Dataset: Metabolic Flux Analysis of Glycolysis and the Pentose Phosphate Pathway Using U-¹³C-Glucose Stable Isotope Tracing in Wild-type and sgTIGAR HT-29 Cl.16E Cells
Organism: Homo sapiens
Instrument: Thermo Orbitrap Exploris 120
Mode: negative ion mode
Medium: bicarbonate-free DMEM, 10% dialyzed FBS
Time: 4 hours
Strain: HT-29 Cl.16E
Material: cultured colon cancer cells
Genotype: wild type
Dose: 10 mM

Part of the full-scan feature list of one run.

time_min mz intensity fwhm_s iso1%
5.36 171.0379 2.7e5 3 -
5.36 323.1079 2.7e5 2 -
5.36 810.1254 2.7e5 4 -
5.36 344.0862 2.2e5 2 -
5.36 174.9884 2.1e5 4 -
5.36 365.0650 2.1e5 2 -
5.36 286.0867 2.0e5 2 -
5.36 181.9763 1.9e5 2 -
5.36 100.0404 1.8e5 3 -
5.37 117.0104 1.8e6 1 -
5.37 204.0513 4.7e5 2 -
5.37 218.0670 3.7e5 3 -
5.37 353.0368 3.7e5 2 -
5.37 403.5555 3.2e5 4 -
5.37 193.0353 3.1e5 2 -
5.37 377.0254 2.5e5 2 -
5.37 139.9810 2.4e5 2 -
5.37 298.1296 2.4e5 4 -
5.37 332.0834 2.3e5 2 -
5.37 464.0552 2.1e5 2 -
5.37 173.0091 1.6e6 1 -
5.37 304.0754 1.2e6 2 -
5.37 305.0787 1.1e6 2 -
5.37 330.0765 6.9e5 2 -
5.37 306.0821 6.7e5 2 -
5.37 307.0855 4.7e5 2 -
5.37 349.0425 2.6e5 2 -
5.37 207.0614 2.5e5 2 -
5.37 189.0041 2.3e5 4 -
5.37 308.0886 2.2e5 2 -
5.37 516.0715 1.9e5 1 -
5.37 350.0460 1.9e5 2 -
5.38 221.0771 1.0e6 2 -
5.38 325.0540 8.7e5 2 -
5.38 323.0472 8.7e5 2 -
5.38 115.9207 7.5e5 2 -
5.38 345.0293 6.2e5 2 -
5.38 72.0172 5.4e5 3 -
5.38 133.0274 5.3e5 2 -
5.38 347.0359 5.2e5 2 -
5.38 223.0838 4.8e5 2 -
5.38 327.0608 4.8e5 2 -
5.38 326.0574 4.3e5 2 -
5.38 372.9632 2.8e5 2 -
5.38 239.0772 2.8e5 2 -
5.38 348.0392 2.4e5 2 -
5.38 653.2746 2.2e5 3 -
5.38 817.1214 2.0e5 2 -
5.38 407.0673 2.0e5 4 -
5.38 71.0139 1.9e6 3 -
5.38 73.0206 7.5e5 2 -
5.38 404.5589 6.5e5 3 -
5.38 74.0239 3.9e5 2 -
5.38 196.0365 3.2e5 5 -
5.38 328.0641 3.1e5 2 -
5.38 428.0576 2.5e5 2 -
5.38 175.0158 2.3e5 4 -
5.38 641.0906 1.9e5 71 -
5.39 116.0264 9.6e5 3 -
5.39 119.0171 7.7e5 3 -
5.39 117.0298 7.6e5 2 -
5.39 72.0091 4.2e5 2 -
5.39 174.0126 1.9e5 2 -
5.39 292.0665 1.4e6 3 -
5.39 158.9391 2.6e5 2 -
5.39 92.0345 2.5e5 8 -
5.39 348.9942 2.1e5 3 -
5.40 309.0316 1.0e6 2 24
5.40 333.0203 9.6e5 2 -
5.40 293.0699 9.3e5 2 32
5.40 312.0417 7.7e5 2 -
5.40 112.0121 7.0e5 5 -
5.40 113.0155 6.8e5 5 -
5.40 334.0237 6.6e5 3 -
5.40 335.0271 6.0e5 2 -
5.40 284.0541 4.7e5 2 -
5.40 314.0486 3.3e5 2 -
5.40 488.0396 3.2e5 2 -
5.40 336.0304 3.0e5 3 -
5.40 346.9875 3.0e5 2 -
5.40 127.9720 2.7e5 2 -
5.40 490.0463 2.7e5 2 -
5.40 489.0432 2.4e5 3 -
5.40 154.9986 2.3e5 2 -
5.40 265.0331 1.2e6 3 -
5.40 331.0136 1.1e6 2 24
5.40 115.9207 1.1e6 2 -
5.40 311.0384 9.1e5 2 -
5.40 125.9653 6.5e5 3 -
5.40 143.9758 5.6e5 3 -
5.40 313.0451 4.8e5 2 -
5.40 231.9555 4.0e5 3 -
5.40 99.9258 3.1e5 5 -
5.40 84.9387 2.9e5 3 -
5.40 486.0328 2.8e5 2 -
5.40 492.0529 2.1e5 2 -
5.40 145.9826 2.1e5 2 -
5.40 126.9687 3.8e5 3 -
5.40 154.0122 3.5e5 5 -
5.40 144.9792 3.4e5 3 -
5.40 294.9934 2.4e5 4 -
5.40 491.0496 2.1e5 2 -
5.40 668.0512 1.9e5 2 -
5.41 307.1147 1.3e6 3 15
5.41 133.0144 1.2e6 2 11
5.41 272.0541 2.3e5 2 -
5.42 236.0153 4.7e5 6 17
5.42 233.0690 3.7e5 2 10
5.42 231.0622 2.5e5 2 -
5.43 217.0078 9.1e5 2 14
5.43 134.8947 7.4e5 2 -
5.43 644.2447 6.7e5 3 14
5.43 357.1038 4.9e5 4 17
5.43 280.1038 3.7e5 3 -
5.43 223.0284 3.4e5 19 -
5.43 136.8917 2.8e5 4 -
5.43 655.2816 2.8e5 3 -
5.43 263.0795 2.3e5 2 -
5.43 647.2546 5.5e5 3 12
5.43 219.0146 3.8e5 3 -
5.43 328.0454 3.7e5 3 23
5.43 632.2044 3.6e5 3 31
5.43 220.0179 2.9e5 2 -
5.43 238.0220 2.1e5 5 -
5.43 318.0184 2.0e5 6 17
5.44 194.9058 1.6e6 2 -
5.44 116.9286 8.6e5 2 -
5.44 323.0286 4.4e5 3 11
5.44 154.0622 4.8e5 2 -
5.45 310.0770 3.9e5 2 10
5.45 168.9893 3.5e5 2 -
5.46 243.0623 4.0e5 2 9
5.46 143.9915 3.5e5 2 -
5.47 257.0779 2.8e5 2 13
5.47 239.0398 1.9e5 8 -
5.47 168.9894 3.8e5 7 -
5.47 284.0332 2.0e5 3 -
5.48 199.0555 4.3e5 3 -
5.48 134.8947 4.2e5 2 -
5.49 334.1257 8.4e5 3 14
5.50 188.0564 2.4e5 2 -
5.51 203.0231 2.5e5 9 -
5.51 194.9058 1.7e6 6 -
5.51 116.9286 1.0e6 8 -
5.52 143.9915 5.8e5 6 -
5.53 195.9058 2.6e5 10 -
5.53 223.0200 2.5e5 7 -
5.53 96.9696 1.9e5 12 -
5.54 116.9725 2.4e5 7 -
5.54 154.9474 1.9e5 8 -
5.54 174.0408 1.3e6 2 7
5.54 73.0295 1.0e6 1 -
5.54 117.0194 1.6e6 1 -
5.54 305.0231 3.7e5 7 -
5.54 387.0262 2.7e5 8 -
5.54 75.0362 2.5e5 1 -
5.54 272.8832 2.1e5 11 -
5.56 239.1150 3.0e5 3 10
5.56 171.0064 2.9e5 1 -
5.57 99.0088 9.0e5 2 9
5.57 76.0396 7.3e5 2 -
5.57 120.0294 1.8e6 2 -
5.57 75.0362 1.5e6 2 -
5.57 74.0329 1.1e6 2 -
5.57 121.0328 1.0e6 2 -
5.57 191.0192 2.9e5 1 -
5.57 134.0370 2.0e5 2 -
5.58 258.0384 1.1e6 2 -
5.58 343.0911 7.5e5 1 11
5.58 171.0064 6.5e5 1 -
5.58 174.0165 4.7e5 2 -
5.58 243.0275 3.0e5 1 -
5.58 216.9446 2.5e5 1 -
5.58 201.0255 1.7e6 13 10
5.58 134.8947 8.1e5 4 -
5.58 294.9935 1.9e5 2 -
5.58 87.0087 1.9e5 2 -
5.59 629.0595 7.0e5 3 -
5.59 657.0752 2.3e5 2 -
5.59 571.0956 2.3e5 2 -
5.59 689.0677 2.2e5 2 -
5.59 352.0566 2.2e5 2 -
5.59 93.0094 2.2e5 13 -
5.59 610.0877 1.7e6 2 -
5.59 633.0728 1.5e6 2 -
5.59 306.5470 1.0e6 2 -
5.59 639.0930 9.5e5 3 -
5.59 632.0697 6.7e5 2 -
5.59 692.0788 5.2e5 2 24
5.59 634.5777 4.9e5 2 50
5.59 719.0425 4.6e5 2 45
5.59 631.0666 4.0e5 2 55
5.59 494.0471 3.6e5 2 -
5.59 85.0043 3.4e5 19 -
5.59 644.0296 3.2e5 3 -
5.59 502.0737 3.0e5 2 -
5.59 697.0947 2.9e5 2 -
5.59 323.0286 2.3e5 2 -
5.59 216.9846 2.2e5 2 -
5.59 643.0610 2.2e5 1 -
